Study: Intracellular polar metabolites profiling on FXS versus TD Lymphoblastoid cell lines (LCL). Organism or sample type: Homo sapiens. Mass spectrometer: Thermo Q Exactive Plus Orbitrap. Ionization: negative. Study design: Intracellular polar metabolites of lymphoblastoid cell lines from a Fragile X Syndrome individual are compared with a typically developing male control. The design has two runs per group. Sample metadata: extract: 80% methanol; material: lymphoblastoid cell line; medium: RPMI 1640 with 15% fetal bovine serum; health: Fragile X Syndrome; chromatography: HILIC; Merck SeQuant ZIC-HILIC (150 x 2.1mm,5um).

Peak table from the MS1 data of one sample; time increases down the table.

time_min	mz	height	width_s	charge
8.12	213.077	7.0e4	14	-
8.12	241.084	6.5e4	11	-
8.12	227.105	6.4e4	4	-
8.12	417.061	6.0e4	16	1
8.12	169.051	5.9e4	7	-
8.12	230.068	5.9e4	4	-
8.12	244.084	5.8e4	4	-
8.12	246.100	5.1e4	4	-
8.12	252.100	4.7e4	4	-
8.12	240.089	4.6e4	9	-
8.12	223.073	4.3e4	4	-
8.12	259.095	4.1e4	4	-
8.12	273.111	4.0e4	4	-
8.12	439.056	3.9e4	7	-
8.12	257.116	3.7e4	13	-
8.15	145.066	1.2e5	6	-
8.15	105.018	5.6e4	7	-
8.15	286.978	5.3e4	20	-
8.15	241.012	4.2e4	13	-
8.15	156.110	4.1e4	19	-
8.15	375.950	4.0e4	7	-
8.17	787.117	1.4e5	13	1
8.17	101.071	8.1e4	16	-
8.17	291.131	4.5e4	10	-
8.18	576.031	3.9e4	13	1
8.20	124.011	3.8e5	16	-
8.20	270.077	1.8e5	13	-
8.20	116.070	1.4e5	250	-
8.20	123.994	1.1e5	11	-
8.20	124.013	8.4e4	17	-
8.20	81.952	6.1e4	13	-
8.20	259.057	4.9e4	7	-
8.20	698.080	4.8e4	10	-
8.22	343.082	2.1e5	9	1
8.22	146.058	1.8e5	13	-
8.22	167.043	1.8e5	17	-
8.22	191.019	1.7e5	16	-
8.22	122.019	1.5e5	11	-
8.22	199.097	6.2e4	49	-
8.22	158.081	5.0e4	23	-
